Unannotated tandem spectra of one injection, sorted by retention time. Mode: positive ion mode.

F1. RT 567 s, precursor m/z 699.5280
```
115.111 : 3
117.090 : 2
173.155 : 2
214.156 : 2
231.196 : 1
243.176 : 2
301.218 : 2
369.259 : 1
371.243 : 1
429.284 : 3
687.494 : 3
688.003 : 2
688.496 : 1
689.006 : 1
695.538 : 2
695.926 : 1
696.008 : 61
696.366 : 1
696.510 : 100
697.013 : 43
697.513 : 17
697.776 : 1
697.891 : 1
697.965 : 1
698.010 : 9
```

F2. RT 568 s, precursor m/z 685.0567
```
101.095 : 9
115.111 : 18
116.113 : 14
117.091 : 25
173.153 : 100
174.156 : 21
175.131 : 13
231.196 : 43
233.174 : 24
241.200 : 13
243.176 : 12
269.721 : 63
272.198 : 17
289.238 : 16
298.741 : 43
299.242 : 18
301.219 : 19
327.762 : 32
328.260 : 12
330.238 : 14
330.737 : 9
356.783 : 16
357.288 : 11
366.292 : 11
385.801 : 9
386.802 : 10
388.285 : 10
414.820 : 13
424.325 : 12
677.496 : 9
681.517 : 12
681.846 : 11
682.506 : 13
682.839 : 26
683.173 : 14
683.500 : 15
```

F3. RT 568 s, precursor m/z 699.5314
```
115.111 : 3
117.089 : 2
173.152 : 6
185.134 : 3
214.156 : 3
231.196 : 2
232.197 : 1
233.177 : 3
243.178 : 2
272.199 : 2
301.221 : 2
369.263 : 1
371.240 : 2
427.303 : 1
429.279 : 2
487.320 : 1
679.454 : 2
687.494 : 3
687.995 : 2
688.501 : 2
688.990 : 2
695.537 : 2
696.009 : 66
696.511 : 100
696.940 : 1
697.013 : 51
697.121 : 1
697.516 : 18
698.010 : 4
```

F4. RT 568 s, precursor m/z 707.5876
```
115.108 : 11
115.123 : 8
117.092 : 7
141.110 : 7
173.153 : 9
214.161 : 8
233.111 : 7
235.189 : 7
244.164 : 8
262.257 : 9
264.254 : 9
273.183 : 8
281.251 : 7
283.217 : 8
283.263 : 25
361.269 : 7
365.135 : 100
366.140 : 42
400.842 : 7
405.324 : 8
444.296 : 7
608.722 : 7
662.446 : 9
686.486 : 8
688.660 : 8
695.490 : 10
696.980 : 7
700.028 : 11
703.998 : 28
704.495 : 28
704.598 : 17
704.995 : 41
705.509 : 28
705.971 : 10
```

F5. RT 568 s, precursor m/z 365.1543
```
107.966 : 91
129.987 : 95
150.028 : 91
232.962 : 100
243.095 : 91
```

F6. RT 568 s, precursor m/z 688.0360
```
115.075 : 10
115.111 : 39
117.091 : 18
159.137 : 7
173.153 : 49
174.158 : 8
175.133 : 14
214.157 : 10
231.194 : 25
232.198 : 8
233.176 : 35
269.722 : 26
270.222 : 12
289.236 : 23
291.217 : 15
298.275 : 8
298.738 : 21
301.221 : 13
327.759 : 20
328.267 : 8
336.770 : 8
347.277 : 9
356.781 : 14
357.287 : 7
414.822 : 9
428.320 : 8
685.016 : 87
685.143 : 14
685.518 : 100
686.025 : 56
686.521 : 18
```

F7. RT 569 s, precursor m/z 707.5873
```
100.085 : 8
115.114 : 10
117.092 : 13
173.155 : 11
253.218 : 8
259.915 : 8
261.231 : 8
280.304 : 8
281.244 : 13
292.242 : 10
365.138 : 100
366.140 : 28
367.151 : 12
369.225 : 8
376.365 : 9
384.914 : 9
566.473 : 9
568.386 : 13
621.453 : 8
640.507 : 8
663.463 : 12
692.641 : 9
693.683 : 8
695.471 : 12
696.475 : 15
699.027 : 23
703.992 : 77
704.494 : 63
704.595 : 10
704.998 : 50
705.404 : 8
705.501 : 14
705.601 : 12
705.975 : 14
```

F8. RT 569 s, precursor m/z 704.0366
```
115.113 : 30
117.087 : 11
173.154 : 36
174.159 : 10
227.213 : 9
242.855 : 9
281.246 : 15
291.213 : 9
309.212 : 10
341.261 : 10
365.136 : 100
365.795 : 9
366.143 : 26
410.355 : 9
435.302 : 11
669.470 : 9
672.705 : 9
694.767 : 10
698.472 : 10
699.993 : 30
700.495 : 46
700.993 : 11
701.267 : 9
701.537 : 10
701.749 : 9
```

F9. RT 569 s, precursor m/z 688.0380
```
101.094 : 8
115.112 : 30
116.114 : 9
117.092 : 18
159.142 : 8
173.153 : 61
174.155 : 11
175.133 : 11
214.156 : 8
231.196 : 40
233.172 : 20
241.201 : 12
243.173 : 12
250.203 : 8
269.718 : 15
270.221 : 8
272.197 : 11
272.701 : 12
289.237 : 16
290.240 : 9
291.218 : 10
298.742 : 27
299.239 : 9
301.216 : 14
311.215 : 7
327.762 : 21
328.260 : 11
330.236 : 11
347.280 : 7
349.260 : 7
371.242 : 10
443.839 : 7
685.020 : 94
685.519 : 100
686.020 : 63
686.518 : 25
```

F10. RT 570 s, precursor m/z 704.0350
```
117.092 : 20
127.148 : 14
173.155 : 30
231.193 : 28
309.279 : 15
309.706 : 16
365.135 : 100
366.132 : 47
447.268 : 14
637.374 : 13
685.513 : 12
699.986 : 88
700.494 : 63
700.869 : 20
700.997 : 33
701.508 : 22
702.197 : 12
```

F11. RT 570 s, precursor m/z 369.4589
```
133.101 : 20
165.166 : 20
214.966 : 21
282.943 : 23
324.325 : 24
328.153 : 37
355.255 : 19
367.138 : 100
```

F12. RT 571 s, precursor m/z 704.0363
```
97.103 : 14
115.112 : 35
117.092 : 19
173.153 : 20
231.197 : 12
365.135 : 78
366.137 : 20
415.271 : 11
439.827 : 12
551.329 : 14
607.382 : 16
695.494 : 12
699.501 : 20
699.993 : 100
700.491 : 55
700.880 : 12
700.990 : 21
701.521 : 18
701.562 : 16
702.501 : 12
```

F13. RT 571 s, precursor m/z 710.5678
```
131.085 : 4
136.120 : 5
148.995 : 4
151.074 : 4
173.156 : 7
233.174 : 8
253.215 : 4
302.209 : 4
312.304 : 4
365.136 : 24
366.137 : 9
481.777 : 4
495.260 : 6
496.265 : 5
551.325 : 9
552.341 : 4
583.400 : 5
608.380 : 8
663.448 : 8
685.024 : 6
685.513 : 8
692.661 : 7
699.011 : 4
703.077 : 7
706.423 : 6
706.472 : 15
706.967 : 13
707.269 : 4
707.469 : 10
707.548 : 100
707.972 : 10
708.045 : 75
708.252 : 7
708.421 : 7
708.550 : 40
709.051 : 22
```

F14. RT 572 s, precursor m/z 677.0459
```
115.076 : 14
115.111 : 36
117.091 : 25
131.069 : 17
160.139 : 14
173.114 : 15
173.154 : 100
174.157 : 19
175.132 : 19
231.195 : 34
232.193 : 13
233.175 : 29
289.234 : 16
291.225 : 22
291.719 : 10
292.219 : 12
307.262 : 15
337.105 : 86
338.112 : 16
347.281 : 16
349.255 : 27
356.257 : 10
365.137 : 98
366.140 : 37
386.284 : 10
407.297 : 16
495.263 : 25
551.322 : 25
663.454 : 29
670.963 : 12
674.546 : 12
```

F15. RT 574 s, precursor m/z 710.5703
```
100.085 : 7
115.110 : 15
173.147 : 7
207.141 : 6
231.193 : 9
265.244 : 8
274.203 : 6
289.236 : 9
298.742 : 6
333.788 : 7
349.776 : 6
365.134 : 48
365.174 : 8
366.139 : 24
367.139 : 11
414.834 : 6
440.215 : 10
495.265 : 20
551.330 : 18
607.400 : 16
608.395 : 6
663.444 : 11
685.028 : 13
699.525 : 10
703.586 : 6
706.473 : 8
706.982 : 16
707.053 : 6
707.472 : 24
707.546 : 100
707.973 : 10
708.048 : 95
708.242 : 7
708.543 : 55
708.983 : 8
709.051 : 25
```

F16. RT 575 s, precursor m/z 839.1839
```
115.115 : 43
117.093 : 40
118.092 : 36
147.101 : 38
173.153 : 94
233.176 : 100
255.228 : 45
365.286 : 38
372.242 : 58
431.288 : 40
447.293 : 36
562.406 : 51
587.463 : 74
588.466 : 45
672.441 : 89
698.971 : 51
704.607 : 36
706.984 : 53
721.329 : 36
735.503 : 42
797.487 : 40
822.559 : 43
830.596 : 45
830.928 : 38
835.573 : 57
836.474 : 38
836.579 : 42
836.996 : 38
837.290 : 36
837.647 : 57
```

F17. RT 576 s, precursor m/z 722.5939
```
115.112 : 84
121.066 : 38
133.098 : 49
139.115 : 38
158.965 : 42
216.926 : 42
233.178 : 47
265.098 : 47
282.285 : 44
283.265 : 100
284.276 : 35
311.220 : 36
365.135 : 35
444.812 : 42
482.922 : 36
587.471 : 55
588.478 : 35
592.096 : 42
670.994 : 55
685.454 : 38
698.488 : 36
705.506 : 62
706.521 : 44
707.513 : 49
718.832 : 55
719.545 : 55
719.666 : 45
720.219 : 82
720.642 : 89
721.030 : 40
```

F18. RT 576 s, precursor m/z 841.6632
```
115.112 : 8
157.118 : 6
171.105 : 6
173.155 : 31
174.143 : 6
175.160 : 6
185.128 : 7
205.103 : 7
227.195 : 6
243.168 : 6
256.156 : 7
281.097 : 8
347.278 : 12
370.269 : 6
513.021 : 6
533.912 : 6
587.458 : 10
656.509 : 6
673.443 : 6
737.480 : 7
756.531 : 6
830.605 : 12
831.874 : 7
836.617 : 6
837.124 : 6
838.284 : 6
838.392 : 6
838.639 : 100
839.140 : 81
839.518 : 6
839.639 : 57
840.137 : 21
```

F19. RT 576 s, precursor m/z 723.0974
```
108.086 : 14
115.077 : 12
141.108 : 16
173.153 : 34
174.148 : 14
233.170 : 12
269.718 : 13
270.221 : 23
272.192 : 13
283.260 : 12
291.213 : 13
346.826 : 11
359.767 : 14
360.937 : 12
373.751 : 12
377.195 : 11
438.332 : 11
456.672 : 12
572.213 : 13
685.428 : 17
705.510 : 13
706.491 : 22
714.042 : 23
714.090 : 15
714.539 : 12
716.089 : 12
716.999 : 13
719.885 : 12
720.268 : 12
720.635 : 28
721.319 : 100
721.464 : 19
721.559 : 17
```

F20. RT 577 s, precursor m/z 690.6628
```
115.111 : 19
117.091 : 27
173.154 : 100
174.158 : 18
175.133 : 17
214.153 : 10
231.196 : 36
232.194 : 16
233.175 : 39
241.201 : 13
249.207 : 13
250.202 : 13
251.178 : 11
255.233 : 26
256.233 : 15
269.718 : 47
270.222 : 19
272.191 : 8
283.263 : 12
289.238 : 19
298.738 : 26
299.244 : 14
311.295 : 9
327.762 : 12
328.265 : 9
347.281 : 12
356.778 : 12
365.291 : 14
385.803 : 11
405.321 : 18
406.319 : 8
480.395 : 9
540.412 : 8
656.495 : 8
685.018 : 26
685.521 : 26
```

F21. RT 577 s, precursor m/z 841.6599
```
98.096 : 7
101.097 : 8
115.113 : 17
117.091 : 15
173.153 : 27
174.157 : 14
175.131 : 14
181.080 : 7
191.163 : 6
214.162 : 7
227.193 : 6
231.193 : 18
232.200 : 7
233.171 : 9
234.179 : 17
282.115 : 7
299.254 : 8
301.781 : 6
311.227 : 7
328.261 : 7
363.313 : 7
366.834 : 6
369.261 : 9
403.298 : 7
407.296 : 10
447.297 : 7
540.395 : 6
587.464 : 8
599.457 : 7
634.642 : 7
761.614 : 6
837.902 : 7
838.634 : 88
839.135 : 100
839.636 : 62
840.143 : 23
```

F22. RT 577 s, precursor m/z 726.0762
```
115.112 : 12
116.116 : 6
119.084 : 18
173.150 : 21
231.192 : 9
289.238 : 13
298.746 : 5
327.757 : 6
337.103 : 7
369.260 : 7
381.118 : 5
412.319 : 6
429.278 : 7
453.238 : 6
506.342 : 7
579.357 : 8
588.455 : 7
666.793 : 6
681.457 : 8
685.424 : 5
714.029 : 7
721.865 : 6
722.323 : 11
722.554 : 60
722.993 : 7
723.055 : 100
723.319 : 7
723.473 : 8
723.557 : 58
723.826 : 7
723.942 : 6
724.056 : 19
724.502 : 5
724.557 : 10
```

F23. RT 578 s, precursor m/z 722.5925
```
115.111 : 100
117.091 : 85
157.122 : 44
173.156 : 75
174.158 : 44
203.163 : 31
231.194 : 67
233.177 : 55
269.716 : 76
300.794 : 37
307.740 : 35
371.240 : 39
619.987 : 31
705.499 : 63
710.503 : 32
714.040 : 39
714.537 : 96
716.521 : 41
719.431 : 35
719.564 : 34
720.206 : 36
720.272 : 36
720.609 : 32
720.664 : 37
```

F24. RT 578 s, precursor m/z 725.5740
```
115.112 : 9
117.090 : 6
119.082 : 5
129.988 : 4
133.064 : 5
157.121 : 5
173.153 : 23
175.132 : 5
231.194 : 13
233.173 : 7
269.726 : 5
270.219 : 3
272.197 : 4
298.738 : 8
313.201 : 7
337.113 : 5
485.350 : 5
685.442 : 4
705.500 : 4
714.042 : 7
714.547 : 5
715.046 : 6
717.514 : 4
722.328 : 4
722.552 : 88
723.054 : 100
723.202 : 4
723.490 : 4
723.558 : 62
723.670 : 4
724.052 : 17
```

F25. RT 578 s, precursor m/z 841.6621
```
115.077 : 6
115.110 : 10
117.090 : 12
118.097 : 5
159.131 : 11
173.154 : 24
174.157 : 8
191.182 : 6
227.158 : 5
231.154 : 5
231.196 : 8
233.171 : 7
235.165 : 6
249.207 : 5
276.235 : 5
328.006 : 5
369.259 : 6
369.268 : 6
370.288 : 6
407.300 : 5
414.818 : 5
496.398 : 7
601.424 : 8
614.475 : 5
626.977 : 6
727.515 : 5
830.117 : 8
838.638 : 100
838.965 : 5
839.136 : 94
839.363 : 5
839.637 : 70
840.140 : 22
```

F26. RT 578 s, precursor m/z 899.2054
```
97.060 : 9
115.077 : 9
115.111 : 19
116.121 : 8
117.092 : 14
159.135 : 9
160.141 : 8
173.154 : 54
174.146 : 11
175.135 : 11
185.139 : 12
229.173 : 8
231.196 : 18
233.174 : 18
255.158 : 8
259.906 : 9
290.241 : 14
291.216 : 8
291.247 : 9
367.272 : 9
393.114 : 8
397.244 : 8
414.822 : 9
487.345 : 8
579.546 : 8
654.427 : 8
675.508 : 9
728.008 : 8
815.283 : 7
890.003 : 9
891.130 : 9
896.337 : 8
896.673 : 79
897.179 : 100
897.433 : 8
897.684 : 59
```

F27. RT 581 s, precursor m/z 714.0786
```
115.076 : 14
115.111 : 60
117.090 : 23
173.153 : 100
175.136 : 12
231.194 : 54
232.187 : 18
233.173 : 29
269.719 : 26
270.220 : 18
272.194 : 14
289.237 : 13
291.217 : 18
298.736 : 25
299.240 : 16
299.743 : 18
301.217 : 27
307.741 : 18
327.764 : 34
347.273 : 21
348.278 : 13
350.263 : 13
356.780 : 18
357.281 : 15
366.290 : 13
385.814 : 14
414.823 : 13
417.303 : 14
549.447 : 13
589.448 : 12
710.508 : 31
711.006 : 13
711.530 : 13
711.573 : 18
712.338 : 16
712.573 : 19
```

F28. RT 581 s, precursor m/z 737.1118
```
115.111 : 29
173.151 : 53
175.134 : 28
233.175 : 24
250.901 : 31
251.185 : 24
255.161 : 26
257.233 : 25
269.245 : 23
299.251 : 23
310.285 : 24
316.227 : 28
357.895 : 25
365.147 : 25
366.134 : 23
419.231 : 28
473.137 : 25
492.361 : 25
495.887 : 24
507.299 : 30
610.705 : 35
633.410 : 23
669.560 : 28
727.756 : 26
728.061 : 26
732.887 : 28
733.509 : 100
733.883 : 25
734.018 : 79
734.526 : 23
734.635 : 31
734.983 : 23
735.021 : 45
735.488 : 58
735.554 : 43
```

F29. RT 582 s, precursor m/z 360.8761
```
105.034 : 30
106.037 : 6
107.966 : 19
149.024 : 5
149.058 : 5
151.094 : 4
163.075 : 100
164.079 : 22
165.079 : 4
192.944 : 16
193.009 : 5
226.950 : 3
295.191 : 6
339.816 : 4
343.160 : 11
344.154 : 4
359.110 : 6
```

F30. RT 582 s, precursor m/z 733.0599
```
134.089 : 26
136.120 : 33
157.123 : 35
173.153 : 49
231.197 : 34
291.218 : 20
300.128 : 19
303.217 : 23
309.272 : 20
522.511 : 20
559.416 : 21
699.486 : 21
704.459 : 19
721.617 : 20
724.504 : 32
727.042 : 23
728.028 : 21
728.952 : 25
729.016 : 100
729.523 : 59
730.010 : 35
730.518 : 56
730.564 : 61
730.906 : 22
731.241 : 38
731.532 : 24
```

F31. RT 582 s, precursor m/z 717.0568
```
101.096 : 7
115.112 : 19
117.091 : 18
173.154 : 54
175.134 : 9
177.090 : 7
214.157 : 12
231.197 : 27
232.201 : 7
233.175 : 22
241.201 : 9
243.173 : 7
269.715 : 9
272.198 : 8
272.697 : 9
289.237 : 16
291.220 : 7
298.740 : 9
301.218 : 12
308.241 : 8
327.762 : 7
328.270 : 15
330.238 : 7
367.275 : 7
369.258 : 8
377.191 : 8
385.805 : 6
407.304 : 6
417.298 : 8
425.307 : 8
601.418 : 6
677.501 : 8
714.037 : 100
714.541 : 74
715.043 : 43
715.543 : 37
```

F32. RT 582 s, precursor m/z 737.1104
```
115.108 : 22
116.114 : 15
117.090 : 18
173.154 : 29
177.152 : 11
185.140 : 13
208.910 : 12
221.050 : 11
269.240 : 28
272.202 : 10
281.250 : 10
323.159 : 11
327.753 : 12
339.219 : 13
368.259 : 11
467.351 : 10
545.695 : 13
602.420 : 11
603.499 : 10
653.690 : 11
699.591 : 11
725.360 : 14
733.011 : 25
733.519 : 38
733.644 : 13
734.020 : 74
734.517 : 33
734.904 : 13
735.016 : 21
735.494 : 100
735.591 : 12
```

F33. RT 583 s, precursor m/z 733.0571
```
108.086 : 22
173.152 : 44
174.154 : 19
213.226 : 22
232.192 : 25
243.943 : 22
256.249 : 20
260.939 : 22
298.275 : 19
323.297 : 21
324.300 : 25
341.772 : 18
385.769 : 19
461.276 : 22
539.365 : 18
617.421 : 19
654.641 : 19
724.995 : 23
728.504 : 27
729.013 : 100
729.513 : 42
730.019 : 30
730.538 : 34
730.907 : 58
731.238 : 33
```

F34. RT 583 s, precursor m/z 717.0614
```
115.075 : 5
115.112 : 22
117.091 : 10
159.138 : 6
173.153 : 52
174.156 : 10
175.134 : 10
217.178 : 5
231.196 : 20
233.176 : 22
241.198 : 7
269.719 : 17
270.219 : 7
272.199 : 10
272.697 : 5
289.237 : 13
291.220 : 10
298.737 : 12
301.217 : 5
327.766 : 5
328.263 : 5
330.243 : 9
337.271 : 6
347.280 : 6
356.785 : 5
377.193 : 7
405.319 : 5
414.827 : 9
422.334 : 5
538.428 : 6
621.414 : 5
713.966 : 5
714.037 : 100
714.539 : 90
715.040 : 25
715.541 : 10
```

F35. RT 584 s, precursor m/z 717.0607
```
101.096 : 4
115.112 : 22
117.091 : 23
173.153 : 49
174.158 : 10
175.135 : 16
231.195 : 30
232.199 : 6
233.174 : 14
234.179 : 7
243.177 : 10
269.719 : 12
271.217 : 4
272.194 : 5
289.238 : 12
291.219 : 9
298.743 : 14
299.246 : 4
301.218 : 6
327.761 : 11
328.264 : 4
330.240 : 4
330.742 : 4
347.278 : 4
356.782 : 6
357.288 : 6
385.805 : 4
386.308 : 5
405.321 : 4
414.825 : 8
452.853 : 4
626.967 : 4
714.042 : 60
714.539 : 100
715.044 : 36
715.544 : 22
```

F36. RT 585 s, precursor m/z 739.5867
```
115.112 : 6
116.115 : 4
117.096 : 5
123.092 : 4
140.085 : 5
173.153 : 6
211.227 : 4
223.199 : 4
269.243 : 5
269.724 : 4
369.258 : 4
377.218 : 4
452.844 : 5
457.799 : 5
506.333 : 4
518.280 : 4
714.515 : 4
715.025 : 4
728.042 : 6
734.568 : 4
735.480 : 6
735.858 : 4
735.995 : 12
736.491 : 12
736.569 : 100
736.993 : 6
737.071 : 77
737.499 : 4
737.570 : 45
738.071 : 12
```

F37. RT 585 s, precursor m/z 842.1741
```
115.112 : 10
116.115 : 3
117.090 : 8
159.137 : 2
173.154 : 12
174.156 : 5
175.132 : 4
175.160 : 2
185.135 : 2
214.155 : 2
231.194 : 6
233.173 : 4
250.209 : 2
251.188 : 2
269.716 : 2
311.215 : 3
349.269 : 2
727.515 : 3
830.116 : 3
830.622 : 2
831.127 : 3
832.616 : 2
838.637 : 78
839.038 : 3
839.138 : 100
839.641 : 90
839.909 : 2
839.982 : 2
840.141 : 32
840.643 : 12
```

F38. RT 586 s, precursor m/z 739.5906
```
117.089 : 5
155.183 : 4
157.123 : 4
173.151 : 15
192.946 : 5
195.103 : 4
213.185 : 4
227.199 : 9
255.230 : 4
270.711 : 5
311.224 : 4
312.828 : 4
319.193 : 5
366.141 : 5
445.302 : 5
484.894 : 5
513.308 : 4
575.885 : 4
605.498 : 5
625.563 : 5
714.035 : 4
734.050 : 5
734.545 : 4
735.327 : 5
735.493 : 8
735.839 : 5
736.003 : 18
736.498 : 17
736.567 : 71
736.888 : 4
736.983 : 7
737.070 : 100
737.385 : 4
737.483 : 5
737.575 : 54
738.067 : 18
```

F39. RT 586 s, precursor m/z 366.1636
```
98.061 : 100
105.028 : 76
109.099 : 76
129.990 : 76
214.234 : 88
233.075 : 88
243.095 : 56
244.115 : 84
300.049 : 80
350.285 : 88
```

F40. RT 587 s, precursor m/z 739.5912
```
107.966 : 8
109.101 : 8
115.112 : 16
117.092 : 16
135.120 : 8
157.123 : 8
173.157 : 13
175.953 : 9
214.956 : 9
215.128 : 10
226.951 : 8
232.195 : 9
233.174 : 9
243.946 : 16
245.174 : 8
287.236 : 8
297.749 : 10
313.261 : 8
338.099 : 8
394.921 : 8
474.145 : 9
575.475 : 9
631.505 : 8
729.537 : 8
734.906 : 9
735.497 : 39
735.998 : 24
736.493 : 28
736.568 : 100
736.992 : 22
737.067 : 93
737.286 : 11
737.575 : 80
737.657 : 9
737.938 : 9
738.074 : 23
```

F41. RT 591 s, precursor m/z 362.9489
```
105.036 : 54
106.039 : 18
109.977 : 18
158.962 : 56
163.074 : 100
164.079 : 34
184.891 : 16
226.950 : 31
349.285 : 18
361.158 : 18
361.222 : 14
```

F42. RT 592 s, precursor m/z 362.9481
```
105.031 : 44
106.033 : 22
158.961 : 38
163.075 : 78
164.079 : 25
226.951 : 100
294.935 : 21
298.924 : 24
343.152 : 21
344.165 : 20
347.310 : 16
360.181 : 23
```

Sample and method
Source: Homo sapiens
Mass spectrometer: maXis
Preparation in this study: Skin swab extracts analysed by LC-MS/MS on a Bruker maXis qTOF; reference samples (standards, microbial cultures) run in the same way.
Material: skin swab
Data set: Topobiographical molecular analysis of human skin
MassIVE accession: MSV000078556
